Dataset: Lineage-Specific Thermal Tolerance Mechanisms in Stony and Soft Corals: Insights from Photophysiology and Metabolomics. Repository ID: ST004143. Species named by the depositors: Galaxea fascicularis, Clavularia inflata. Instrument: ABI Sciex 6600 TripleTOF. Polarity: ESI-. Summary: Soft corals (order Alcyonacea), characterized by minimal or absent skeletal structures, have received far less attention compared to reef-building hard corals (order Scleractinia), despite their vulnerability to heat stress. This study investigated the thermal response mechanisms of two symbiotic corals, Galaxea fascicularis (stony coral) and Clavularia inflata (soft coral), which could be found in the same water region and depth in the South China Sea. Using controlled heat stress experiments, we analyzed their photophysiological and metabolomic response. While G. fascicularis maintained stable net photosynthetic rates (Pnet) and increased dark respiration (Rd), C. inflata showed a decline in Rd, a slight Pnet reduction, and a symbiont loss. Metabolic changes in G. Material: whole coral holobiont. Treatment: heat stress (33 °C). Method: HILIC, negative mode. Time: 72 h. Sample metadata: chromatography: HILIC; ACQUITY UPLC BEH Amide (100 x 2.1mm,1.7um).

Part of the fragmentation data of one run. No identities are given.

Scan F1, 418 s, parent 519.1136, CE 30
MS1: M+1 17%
Dominant: 483.097 | Major: 484.186	423.135	437.117 | Minor: 483.063

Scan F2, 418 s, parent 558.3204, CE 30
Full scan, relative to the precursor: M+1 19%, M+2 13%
Dominant: 558.327	514.302 | Minor: 514.282 | Trace: 272.166

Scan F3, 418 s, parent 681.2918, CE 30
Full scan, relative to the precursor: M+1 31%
Dominant: 265.143 | Minor: 681.292

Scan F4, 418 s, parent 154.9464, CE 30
Dominant: 59.015 | Minor: 76.970	136.941 | Trace: 94.980

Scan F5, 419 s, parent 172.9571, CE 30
Dominant: 136.936 | Trace: 154.950	76.970

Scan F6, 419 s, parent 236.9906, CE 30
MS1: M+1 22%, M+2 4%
Dominant: 158.960 | Major: 61.991	116.925 | Minor: 136.938	198.912	114.966 | Trace: 59.013

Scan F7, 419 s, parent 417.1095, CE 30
Dominant: 241.075 | Major: 72.993 | Minor: 59.016

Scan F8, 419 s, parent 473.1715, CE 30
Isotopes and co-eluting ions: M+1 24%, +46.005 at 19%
Dominant: 244.104	210.048 | Major: 226.091	113.030 | Minor: 131.049	443.257	61.990

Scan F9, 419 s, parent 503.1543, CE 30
Dominant: 113.023 | Major: 221.072	263.078	59.013	429.253

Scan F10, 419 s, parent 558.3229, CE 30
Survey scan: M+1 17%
Dominant: 558.321	514.300 | Trace: 272.167	514.344	223.109

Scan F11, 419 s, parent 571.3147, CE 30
Dominant: 154.061 | Major: 571.319

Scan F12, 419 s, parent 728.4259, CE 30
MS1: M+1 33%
Dominant: 728.435 | Minor: 684.417

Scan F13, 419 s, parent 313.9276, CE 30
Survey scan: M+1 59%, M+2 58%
Dominant: 61.988

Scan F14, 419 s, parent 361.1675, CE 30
Dominant: 301.150 | Minor: 158.126	145.098

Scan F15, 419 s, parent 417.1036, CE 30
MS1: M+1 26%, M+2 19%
Dominant: 241.071 | Major: 197.089	72.994 | Minor: 223.067	241.099	59.013 | Trace: 102.023

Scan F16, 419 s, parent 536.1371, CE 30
Dominant: 61.988 | Minor: 260.874 | Trace: 59.010

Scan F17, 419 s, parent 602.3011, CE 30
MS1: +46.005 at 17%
Dominant: 602.296	473.253

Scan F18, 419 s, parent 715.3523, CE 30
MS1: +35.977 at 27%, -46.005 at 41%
Dominant: 671.334 | Major: 697.364

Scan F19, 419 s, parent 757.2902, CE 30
Dominant: 757.299 | Major: 757.409 | Minor: 757.342	757.236 | Trace: 757.484	757.446

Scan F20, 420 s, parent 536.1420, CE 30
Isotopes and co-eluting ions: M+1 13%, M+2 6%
Dominant: 61.990 | Major: 260.865 | Minor: 61.803

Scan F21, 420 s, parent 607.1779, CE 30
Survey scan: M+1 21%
Dominant: 61.989 | Minor: 341.110	607.176 | Trace: 443.143	265.140	577.245

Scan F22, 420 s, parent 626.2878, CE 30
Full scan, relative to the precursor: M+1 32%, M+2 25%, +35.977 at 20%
Dominant: 626.290 | Minor: 399.201	624.325

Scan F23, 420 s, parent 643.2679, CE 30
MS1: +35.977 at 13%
Dominant: 643.271 | Trace: 563.123

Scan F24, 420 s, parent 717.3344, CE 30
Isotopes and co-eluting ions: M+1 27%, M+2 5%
Dominant: 717.345 | Trace: 673.317	687.302	669.321	699.331	669.347

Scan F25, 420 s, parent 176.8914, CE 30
Dominant: 59.015 | Minor: 136.941	116.946	99.947	76.968	114.972 | Trace: 132.983	88.991

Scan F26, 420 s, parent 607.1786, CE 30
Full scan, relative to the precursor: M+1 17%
Dominant: 61.988 | Minor: 607.181	265.145 | Trace: 281.083	221.061

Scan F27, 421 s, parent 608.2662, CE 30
Dominant: 61.989 | Major: 421.179	599.271 | Minor: 141.013 | Trace: 599.227

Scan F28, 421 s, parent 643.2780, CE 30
Dominant: 643.282 | Minor: 625.325 | Trace: 599.347	141.014

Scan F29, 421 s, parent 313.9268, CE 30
Dominant: 61.990

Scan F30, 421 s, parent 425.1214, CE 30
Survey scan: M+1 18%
Dominant: 61.989	362.836 | Major: 342.874	119.037 | Minor: 362.811	240.910	59.012

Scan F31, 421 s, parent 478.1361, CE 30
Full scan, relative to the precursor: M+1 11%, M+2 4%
Dominant: 61.989

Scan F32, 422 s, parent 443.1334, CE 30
Dominant: 221.066 | Minor: 383.132	119.035	221.079	179.060	89.024	59.016 | Trace: 101.022	383.112	238.116	179.049	161.040	316.853	276.074

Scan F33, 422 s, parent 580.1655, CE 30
Dominant: 281.087	383.116	341.109 | Major: 580.167	179.057	425.118	425.141	221.060	443.135 | Minor: 266.144 | Trace: 275.091

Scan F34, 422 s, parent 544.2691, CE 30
Dominant: 179.055	500.271 | Major: 281.086	383.119	526.286	514.317 | Minor: 167.046	221.066	141.016	281.111 | Trace: 101.027

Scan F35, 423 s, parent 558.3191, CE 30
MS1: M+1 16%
Dominant: 558.327	514.295 | Trace: 457.275	514.337	272.169

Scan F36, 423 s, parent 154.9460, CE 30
Dominant: 59.014 | Trace: 136.938	76.969

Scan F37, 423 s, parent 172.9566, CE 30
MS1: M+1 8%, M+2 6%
Dominant: 136.937 | Trace: 76.970	154.948

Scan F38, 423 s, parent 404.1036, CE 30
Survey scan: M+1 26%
Dominant: 61.988

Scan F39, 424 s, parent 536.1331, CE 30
Dominant: 536.139 | Trace: 152.994	444.089	61.991	534.438

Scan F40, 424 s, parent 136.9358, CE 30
Dominant: 136.940	76.970 | Minor: 118.948	108.027	92.025	78.962	99.927	79.961 | Trace: 118.938

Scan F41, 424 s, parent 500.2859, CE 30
Dominant: 229.129 | Minor: 425.157	61.989

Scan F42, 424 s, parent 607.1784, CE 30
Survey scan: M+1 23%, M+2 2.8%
Dominant: 61.990 | Minor: 383.112	607.187 | Trace: 265.139	341.110	281.085

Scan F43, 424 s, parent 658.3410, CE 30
Dominant: 658.349 | Trace: 640.344	614.309	141.021

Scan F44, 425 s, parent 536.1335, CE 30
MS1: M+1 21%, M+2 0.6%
Dominant: 536.137 | Trace: 152.995	444.085

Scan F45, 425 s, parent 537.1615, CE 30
Dominant: 445.088	152.991 | Major: 445.105 | Minor: 444.091	154.001

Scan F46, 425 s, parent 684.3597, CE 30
Dominant: 675.349	684.365 | Minor: 675.315	624.279 | Trace: 127.057

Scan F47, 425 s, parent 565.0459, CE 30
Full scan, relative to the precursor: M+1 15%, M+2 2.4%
Dominant: 323.022 | Major: 565.039 | Minor: 241.013	320.974 | Trace: 384.981	402.992	141.018	547.035	131.041

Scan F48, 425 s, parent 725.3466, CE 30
Dominant: 725.351 | Minor: 707.325 | Trace: 561.268

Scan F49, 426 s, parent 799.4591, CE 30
Dominant: 755.448 | Minor: 796.909

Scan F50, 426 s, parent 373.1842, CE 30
Dominant: 310.918	59.014 | Major: 112.036 | Minor: 173.106	131.089

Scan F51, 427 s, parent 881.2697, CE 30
Dominant: 881.282 | Trace: 881.458	881.371
